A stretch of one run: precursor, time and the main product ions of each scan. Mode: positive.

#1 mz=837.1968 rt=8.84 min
135.003 3
158.965 7
167.055 6
184.074 3
200.950 7
216.922 2
225.036 4
226.911 3
226.951 32
227.030 2
227.046 2
239.091 8
240.092 5
241.092 4
285.015 4
286.014 3
287.003 2
299.054 9
300.068 4
301.058 6
305.017 3
310.919 2
355.071 8
356.069 7
357.072 5
358.058 2
359.020 3
360.013 3
361.025 2
362.928 6
368.907 2
417.012 2
430.824 2
430.916 5
498.913 3
837.197 100

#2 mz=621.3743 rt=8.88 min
158.964 7
200.952 11
216.908 11
216.925 12
226.950 17
267.942 8
289.944 10
290.908 8
290.929 12
292.922 8
312.169 7
313.124 11
313.180 100
314.183 26
315.175 20
331.957 19
333.913 8
352.936 9
353.951 8
354.938 7
393.977 26
394.974 9
413.961 10
414.015 9
415.971 18
455.989 10
476.000 23
477.944 14
477.989 59
539.943 12
540.005 89
541.015 14
553.386 44
554.372 20
555.375 8
558.020 25

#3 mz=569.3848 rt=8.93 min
128.949 4
158.964 45
184.890 5
200.952 8
226.946 63
227.951 6
252.873 5
311.159 4
362.863 6
567.403 8
567.445 8
567.617 6
569.385 100

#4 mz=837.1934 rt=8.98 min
158.963 3
167.053 4
200.950 3
225.029 3
225.042 3
226.039 2
226.950 12
227.035 3
239.095 11
240.091 3
241.091 4
294.933 3
299.058 11
300.055 6
301.059 6
344.977 1
346.970 1
355.066 12
356.069 7
357.066 10
358.061 3
358.975 1
359.027 5
360.023 3
361.024 4
362.925 4
375.076 2
415.037 3
416.032 1
417.033 3
429.095 2
430.101 2
430.916 2
431.081 1
766.582 2
837.196 100

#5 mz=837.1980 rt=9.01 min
158.967 2
167.053 4
168.057 2
169.052 1
200.954 2
216.924 2
225.041 3
226.951 9
227.040 1
239.053 2
239.095 10
240.093 4
241.078 2
241.096 3
285.008 2
294.934 2
299.060 9
300.056 4
301.061 4
344.976 2
355.064 9
356.071 6
357.070 8
358.075 2
359.023 2
360.026 2
361.023 3
362.922 4
373.080 2
415.039 1
417.034 2
419.994 2
430.097 1
430.914 1
431.093 2
837.196 100

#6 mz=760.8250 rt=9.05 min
158.931 7
158.962 18
164.008 15
184.070 13
200.951 19
216.921 45
217.926 7
218.901 8
218.923 8
226.952 100
227.950 5
258.906 4
270.989 4
284.908 10
286.049 4
294.938 8
325.824 4
352.894 17
354.879 5
396.883 4
486.778 5
487.215 5
540.834 4
623.489 6
690.637 4

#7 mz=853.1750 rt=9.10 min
135.002 2
158.961 5
174.951 2
184.077 2
186.220 4
200.958 4
214.251 3
216.894 1
216.921 2
218.918 2
226.951 19
234.917 1
242.279 1
270.937 2
294.946 1
310.934 2
362.912 1
378.885 2
378.914 3
380.926 2
384.858 1
425.317 5
425.444 100
425.743 1
426.332 1
426.450 35
427.396 1
427.447 6
431.922 1
446.893 2
514.900 1
582.889 1
584.479 1
784.486 2
851.673 1
853.167 8

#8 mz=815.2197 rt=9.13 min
158.962 16
167.056 37
168.050 9
184.068 7
200.918 7
200.949 70
216.924 21
218.918 10
221.087 11
225.009 7
225.043 19
226.948 35
227.036 9
239.094 44
240.089 12
241.087 11
285.007 24
286.001 9
299.060 81
300.061 16
301.052 12
303.020 12
336.924 19
344.961 9
355.071 100
356.074 30
357.054 17
359.029 35
360.036 11
361.019 10
362.924 10
373.068 14
374.077 8
410.867 9
415.029 11
419.005 17

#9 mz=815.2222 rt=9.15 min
149.048 12
158.961 14
167.057 36
169.048 10
184.069 23
192.916 9
200.950 63
216.922 32
225.041 23
226.045 9
226.952 26
239.096 64
268.972 9
270.979 14
285.008 26
299.057 100
300.064 21
301.040 9
303.012 11
336.917 28
344.967 10
352.896 8
355.008 16
355.070 71
356.064 38
357.069 28
359.028 16
360.033 13
361.025 11
373.085 13
404.916 12
415.038 9
417.037 9
419.001 14
419.995 10
429.085 13

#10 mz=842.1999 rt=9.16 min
158.963 7
200.953 8
216.925 9
226.950 45
227.953 4
233.916 2
242.939 3
243.946 2
260.958 3
287.989 2
294.938 8
326.892 4
336.924 5
352.913 3
358.066 2
362.924 12
363.904 3
368.883 6
369.890 3
404.930 3
421.228 4
430.920 4
436.863 3
438.914 3
472.894 2
838.009 5
838.198 44
838.892 2
839.006 6
839.057 9
839.199 100
839.942 3
840.026 4
840.197 93
840.487 2
842.193 28

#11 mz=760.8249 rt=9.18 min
120.968 5
131.087 7
135.000 6
151.083 5
158.964 26
164.006 10
184.068 5
200.953 30
216.924 58
218.922 20
226.893 5
226.952 100
227.944 6
252.883 5
265.270 5
270.972 5
282.930 5
284.906 7
285.000 5
336.935 7
349.054 5
352.896 16
354.894 8
362.924 5
368.902 7
420.895 10
421.206 5
421.800 5
437.152 5
489.755 5
560.544 5
607.028 5
621.501 8
623.512 6
720.491 5

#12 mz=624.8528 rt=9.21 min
158.947 2
158.965 7
200.961 2
216.922 15
218.915 2
226.880 2
226.948 11
269.937 2
285.909 2
287.958 2
290.932 3
294.932 2
331.950 2
351.957 2
354.928 2
373.964 2
393.974 6
413.973 3
415.975 4
421.243 2
455.972 4
457.961 3
475.658 2
475.998 2
477.947 4
477.990 12
540.012 18
541.001 2
558.014 6
559.020 3
602.036 2
621.535 2
621.893 3
622.028 100
622.856 2
623.036 16

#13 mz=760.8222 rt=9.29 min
135.005 10
158.957 26
159.002 6
200.949 34
216.921 57
217.918 6
218.917 22
226.951 100
227.959 11
284.906 11
294.933 7
298.012 10
336.923 8
352.892 22
354.897 7
362.930 8
420.898 10
422.896 6
422.978 8
464.269 6
487.259 6
488.845 6
489.083 6
558.826 7
558.980 6
623.507 7

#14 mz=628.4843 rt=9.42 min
134.019 2
158.960 5
200.954 3
216.923 5
218.918 3
226.949 6
294.927 1
372.081 1
560.358 3
560.497 100
561.324 2
561.413 2
561.502 40
562.433 4
562.497 11
563.503 2
614.212 2

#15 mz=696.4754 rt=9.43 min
134.988 3
158.967 10
200.954 16
216.917 13
218.919 5
218.955 2
226.903 2
226.951 19
227.953 2
336.918 3
395.902 2
419.085 2
560.500 100
561.430 8
561.502 45
562.454 3
562.494 9
569.378 6
693.565 2

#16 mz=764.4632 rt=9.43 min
158.932 5
158.962 100
159.120 6
160.962 5
175.028 7
200.918 6
200.948 24
216.922 21
218.921 28
226.951 98
234.920 5
242.943 8
243.942 8
285.002 5
286.904 8
294.936 8
352.896 5
354.903 9
420.308 5
422.232 6
422.887 5
560.493 25
561.518 7
569.755 5

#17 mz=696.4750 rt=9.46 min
135.008 6
139.032 4
158.961 9
200.944 10
216.925 28
218.877 5
218.919 23
226.947 45
228.958 6
232.909 4
254.887 4
336.924 4
354.888 4
362.912 4
420.859 5
422.896 4
560.398 13
560.501 100
561.495 33
562.505 6
629.250 4

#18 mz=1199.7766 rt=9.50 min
226.955 4
394.887 1
452.842 1
556.855 1
560.501 1
801.953 1
828.747 1
838.567 1
861.688 1
899.559 1
1197.762 2
1199.775 100

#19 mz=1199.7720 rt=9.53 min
158.965 4
216.923 5
222.973 4
226.951 15
270.956 3
294.935 3
295.940 3
336.909 3
352.892 3
362.902 6
362.924 8
369.090 3
420.860 5
430.910 4
462.880 4
472.909 3
485.710 3
498.896 4
520.787 3
556.853 3
560.491 5
686.111 3
760.819 4
795.826 3
925.912 3
1197.745 4
1199.776 100

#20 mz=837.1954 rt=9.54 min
109.968 4
132.986 4
158.953 4
167.060 6
169.050 7
200.954 18
221.920 4
226.951 84
227.052 5
228.949 5
239.094 21
240.096 9
294.930 11
299.061 14
300.057 17
301.050 10
304.006 4
342.880 5
355.077 13
356.070 5
359.029 9
361.025 5
362.871 13
362.909 15
362.927 16
372.966 6
415.046 4
416.048 7
417.030 5
421.980 4
430.086 6
430.913 16
498.895 8
563.256 6
779.741 4
837.200 100

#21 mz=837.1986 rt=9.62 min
135.003 4
149.042 3
158.961 22
159.965 3
167.049 3
176.058 3
200.951 4
216.923 13
218.922 8
226.060 4
226.870 3
226.951 100
227.956 6
239.076 4
241.090 4
285.003 4
286.009 3
294.943 12
299.061 7
301.066 8
355.075 4
356.067 5
362.923 23
394.886 3
412.785 3
416.028 3
417.029 5
430.858 4
430.918 16
498.898 4
503.112 3
563.521 4
702.646 6
835.479 3
835.565 3
837.196 50

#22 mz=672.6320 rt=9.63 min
134.998 7
158.926 7
158.961 11
200.952 52
216.923 15
226.956 24
227.942 8
244.994 10
336.900 6
401.311 5
404.912 5
478.331 5
672.629 100

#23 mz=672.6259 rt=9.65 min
128.953 5
158.964 13
200.955 51
206.874 4
216.923 17
218.909 6
226.955 10
270.960 5
336.925 7
344.921 5
403.237 6
408.927 4
468.951 4
672.625 100

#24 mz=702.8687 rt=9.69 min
158.965 18
184.076 3
200.922 3
200.949 4
201.956 3
216.923 4
226.950 100
227.947 7
294.942 7
295.930 2
296.904 4
310.938 3
318.934 2
332.194 2
362.918 10
430.893 3
431.918 3
437.190 2
536.803 3
700.609 2

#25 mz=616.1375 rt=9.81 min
167.054 10
168.047 4
169.052 10
200.948 3
216.917 12
218.918 6
226.952 8
227.035 3
239.093 13
240.096 7
241.096 10
242.096 4
270.979 3
285.007 4
286.006 9
287.006 8
288.005 4
299.034 5
299.059 7
300.064 6
301.057 14
302.056 7
303.034 3
304.021 4
305.016 5
355.070 5
356.063 10
357.059 14
358.064 17
359.065 9
361.024 4
420.010 3
420.986 7
421.997 5
613.472 3
616.138 100

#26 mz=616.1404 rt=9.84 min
158.957 14
167.060 15
168.050 10
169.058 8
200.950 21
206.889 7
216.872 8
216.918 40
218.918 14
223.086 8
226.948 16
239.096 19
240.101 11
241.089 20
269.996 7
285.005 8
286.009 10
287.011 14
288.000 15
299.057 8
300.060 13
301.059 23
302.060 19
303.017 10
345.979 7
356.060 12
357.067 16
358.064 12
359.036 9
360.017 7
376.078 8
422.003 9
559.531 7
560.516 9
613.484 12
616.139 100

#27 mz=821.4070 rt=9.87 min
154.146 3
156.119 1
157.074 1
158.968 4
162.084 1
200.953 5
201.954 2
216.922 9
218.919 2
226.947 10
264.261 2
314.999 2
336.925 2
352.899 2
362.902 2
412.860 2
420.868 1
422.878 2
528.738 2
546.271 1
559.511 2
617.503 1
685.268 4
685.432 100
686.064 1
686.279 2
686.434 39
686.765 2
687.329 2
687.433 11
688.401 2
703.441 2
704.455 2
726.408 3
726.455 3

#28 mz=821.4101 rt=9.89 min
158.953 2
158.970 3
159.965 2
160.126 3
200.955 4
216.919 13
218.920 6
226.905 6
226.953 27
255.938 3
270.939 3
274.857 2
342.870 4
352.888 3
362.863 2
362.918 3
385.268 2
410.842 4
420.879 4
430.912 3
435.855 2
528.859 2
530.856 3
543.196 2
598.839 2
638.632 3
661.272 3
685.282 8
685.432 100
686.287 4
686.438 40
687.368 4
687.450 11
688.422 2
818.621 3
819.631 3

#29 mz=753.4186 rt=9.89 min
95.059 5
135.999 6
158.934 4
158.965 17
176.065 5
200.949 17
208.900 5
216.877 6
216.921 24
218.921 7
226.897 4
226.951 24
274.890 6
276.881 5
336.923 5
342.871 7
394.866 5
420.879 4
685.244 4
685.330 7
685.439 100
686.311 4
686.371 4
686.438 42
687.431 20
688.441 5

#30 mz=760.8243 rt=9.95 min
98.072 3
101.069 6
149.029 3
158.952 8
200.943 3
203.068 3
216.922 51
218.918 11
226.875 3
226.897 4
226.950 100
228.957 6
285.998 3
286.050 3
326.896 3
336.917 4
352.897 9
354.897 4
362.825 4
362.858 3
362.900 5
362.929 9
393.179 3
420.796 3
420.829 3
420.890 5
422.895 5
445.040 3
757.506 3
757.628 4

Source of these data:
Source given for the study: animalia
Acquired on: maXis
Preparation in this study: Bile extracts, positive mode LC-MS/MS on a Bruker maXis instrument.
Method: positive mode LC-MS/MS, maXis
Material: bile
Title: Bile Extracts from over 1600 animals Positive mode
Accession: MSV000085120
